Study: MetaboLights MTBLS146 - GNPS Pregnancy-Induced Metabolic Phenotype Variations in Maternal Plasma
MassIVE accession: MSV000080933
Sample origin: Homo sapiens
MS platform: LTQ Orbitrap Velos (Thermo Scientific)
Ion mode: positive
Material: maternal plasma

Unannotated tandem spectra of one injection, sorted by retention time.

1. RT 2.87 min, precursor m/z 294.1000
[
248.0757 (11.7),
247.0899 (5.5),
161.0409 (79.2),
160.0530 (100.0),
133.0856 (10.6),
132.0774 (19.7)
]

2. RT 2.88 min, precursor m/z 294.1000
[
248.1439 (10.9),
247.1669 (6.6),
161.0639 (68.7),
160.0959 (100.0),
133.0842 (7.9),
132.0895 (16.0)
]

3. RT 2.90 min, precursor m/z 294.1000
[
248.1713 (9.6),
247.1378 (7.7),
161.0239 (62.4),
160.0198 (100.0),
133.0632 (8.4),
132.0762 (18.4)
]

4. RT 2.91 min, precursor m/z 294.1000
[
248.1279 (10.5),
247.0941 (5.9),
161.0428 (73.9),
160.0714 (100.0),
133.0900 (9.3),
132.0757 (17.8)
]

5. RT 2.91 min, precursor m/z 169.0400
[
152.0055 (36.5),
151.1003 (5.8),
142.1153 (3.6),
141.0634 (100.0),
127.0397 (19.6),
126.0807 (7.9),
123.0758 (2.4)
]

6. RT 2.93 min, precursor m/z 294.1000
[
248.1274 (11.6),
247.1186 (5.7),
161.0418 (77.7),
160.1046 (100.0),
133.0808 (9.7),
132.0554 (20.3)
]

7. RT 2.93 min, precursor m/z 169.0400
[
152.0591 (33.1),
142.0464 (3.2),
141.0594 (100.0),
127.0900 (16.9),
126.1485 (9.0)
]

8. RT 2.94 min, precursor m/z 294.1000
[
248.1354 (10.1),
247.1392 (6.8),
161.0439 (64.1),
160.0583 (100.0),
133.0856 (8.4),
132.0748 (17.6)
]

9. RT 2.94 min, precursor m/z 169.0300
[
152.0024 (35.4),
151.1247 (10.1),
142.1283 (4.3),
141.0451 (100.0),
127.0519 (15.8),
126.0874 (7.8)
]

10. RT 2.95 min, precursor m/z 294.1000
[
248.1288 (6.9),
247.1601 (6.6),
161.0499 (49.0),
160.0697 (100.0),
133.0757 (5.5),
132.0890 (17.2)
]

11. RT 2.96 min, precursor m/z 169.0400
[
152.0248 (37.5),
151.0932 (5.7),
142.1241 (3.7),
141.0174 (100.0),
127.0746 (20.0),
126.0288 (8.0)
]

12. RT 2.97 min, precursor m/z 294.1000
[
248.1806 (8.5),
247.1137 (7.1),
161.0454 (57.4),
160.0633 (100.0),
133.0754 (7.8),
132.0881 (18.7)
]

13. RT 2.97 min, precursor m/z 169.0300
[
152.0580 (31.7),
151.1577 (4.4),
142.1050 (3.0),
141.0717 (100.0),
127.1219 (13.7),
126.1593 (7.9)
]

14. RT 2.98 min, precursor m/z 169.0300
[
152.0056 (33.8),
151.0768 (5.3),
142.0596 (3.1),
141.0481 (100.0),
127.0552 (14.9),
126.0968 (8.6),
123.0994 (2.0)
]

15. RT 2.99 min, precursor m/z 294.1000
[
248.1574 (11.6),
247.1261 (6.8),
161.0861 (77.6),
160.0894 (100.0),
133.1148 (11.0),
132.1121 (19.4)
]

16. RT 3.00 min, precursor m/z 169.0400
[
151.9936 (33.5),
151.0732 (4.8),
141.9686 (3.7),
141.0124 (100.0),
127.0372 (13.6),
126.0074 (6.9)
]

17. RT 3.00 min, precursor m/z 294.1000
[
248.0895 (11.3),
247.1028 (7.3),
161.0321 (75.8),
160.0532 (100.0),
133.0548 (10.7),
132.0535 (18.1)
]

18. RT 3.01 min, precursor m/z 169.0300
[
151.9941 (33.3),
151.1864 (4.2),
142.1360 (3.6),
141.0335 (100.0),
127.0724 (12.5),
126.0764 (7.6),
123.1196 (2.2)
]

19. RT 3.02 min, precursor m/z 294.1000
[
248.1426 (13.7),
247.1581 (5.4),
161.0639 (82.8),
160.0626 (100.0),
133.0763 (10.8),
132.1042 (19.4)
]

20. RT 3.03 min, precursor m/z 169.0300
[
151.9945 (35.8),
151.0610 (7.6),
142.1324 (4.4),
141.0206 (100.0),
127.0418 (12.0),
126.0453 (8.3)
]

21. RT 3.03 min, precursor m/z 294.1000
[
248.1423 (11.7),
247.0841 (6.4),
161.0524 (75.7),
160.0782 (100.0),
133.0769 (9.3),
132.0750 (18.4)
]

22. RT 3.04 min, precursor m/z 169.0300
[
152.0370 (33.9),
151.0734 (5.1),
142.0525 (2.3),
141.0357 (100.0),
127.0711 (14.2),
126.0264 (7.2)
]

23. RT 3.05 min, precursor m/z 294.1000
[
248.2214 (11.2),
247.1375 (5.6),
161.0630 (78.3),
160.0861 (100.0),
133.0954 (9.5),
132.1145 (20.7)
]

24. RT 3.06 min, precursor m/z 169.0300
[
152.0618 (31.6),
151.0638 (3.6),
142.1463 (2.7),
141.0657 (100.0),
127.0824 (14.1),
126.1495 (7.6)
]

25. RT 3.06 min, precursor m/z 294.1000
[
248.1243 (12.4),
247.1065 (5.8),
161.0519 (82.4),
160.0531 (100.0),
133.0856 (11.1),
132.0963 (18.2)
]

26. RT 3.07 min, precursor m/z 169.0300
[
152.0359 (31.9),
151.1332 (3.7),
142.0423 (2.8),
141.0567 (100.0),
127.1409 (11.0),
126.0557 (7.0)
]

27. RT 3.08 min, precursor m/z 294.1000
[
248.1293 (13.1),
247.1323 (6.4),
161.0518 (78.2),
160.0622 (100.0),
133.0975 (10.3),
132.1005 (20.1)
]

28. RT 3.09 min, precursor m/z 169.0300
[
151.9908 (29.7),
151.0324 (5.5),
141.9911 (4.2),
141.0271 (100.0),
127.0531 (14.1),
126.0970 (7.6)
]

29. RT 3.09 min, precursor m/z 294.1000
[
248.1271 (9.3),
247.1234 (6.1),
161.0752 (63.1),
160.0911 (100.0),
133.1080 (7.9),
132.1027 (18.0)
]

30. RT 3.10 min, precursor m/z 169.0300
[
152.0186 (32.3),
141.9804 (4.8),
141.0423 (100.0),
127.0503 (14.3),
126.0485 (7.6),
98.0521 (2.3)
]

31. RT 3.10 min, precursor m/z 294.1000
[
248.1429 (14.9),
247.1721 (6.2),
161.0550 (86.8),
160.0923 (100.0),
133.0912 (10.6),
132.0865 (19.3)
]

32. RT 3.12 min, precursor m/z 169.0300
[
152.0245 (37.2),
151.1313 (7.6),
142.0361 (4.3),
141.0895 (100.0),
127.0953 (16.6),
126.0953 (9.4)
]

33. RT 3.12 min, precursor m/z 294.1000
[
248.1482 (9.0),
247.1280 (7.2),
161.0789 (59.8),
160.1200 (100.0),
133.0809 (7.5),
132.1210 (18.3)
]

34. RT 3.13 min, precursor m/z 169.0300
[
152.0142 (29.9),
151.0836 (4.8),
142.0775 (4.0),
141.0368 (100.0),
127.0811 (15.6),
126.0272 (7.4)
]

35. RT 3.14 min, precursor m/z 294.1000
[
248.1390 (11.4),
247.1440 (5.8),
161.0444 (75.2),
160.0728 (100.0),
133.0862 (10.5),
132.0945 (18.2)
]

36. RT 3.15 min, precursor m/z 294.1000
[
248.1512 (11.2),
247.0873 (6.5),
161.0351 (75.8),
160.0533 (100.0),
133.0858 (10.1),
132.0769 (18.9)
]

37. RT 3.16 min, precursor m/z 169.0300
[
152.0453 (37.1),
151.0842 (4.7),
142.0884 (5.3),
141.0895 (100.0),
127.0841 (12.5),
126.0821 (10.1)
]

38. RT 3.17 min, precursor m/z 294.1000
[
248.1510 (12.6),
247.1413 (5.8),
161.0776 (79.9),
160.1087 (100.0),
133.1034 (10.4),
132.0936 (18.9)
]

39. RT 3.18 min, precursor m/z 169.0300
[
152.0038 (34.4),
142.0307 (4.6),
141.0512 (100.0),
127.0638 (16.5),
126.0446 (9.8),
123.1184 (2.8)
]

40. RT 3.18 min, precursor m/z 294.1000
[
248.1343 (11.4),
247.1038 (6.2),
161.0426 (65.1),
160.0278 (100.0),
133.0569 (7.9),
132.0623 (17.3)
]
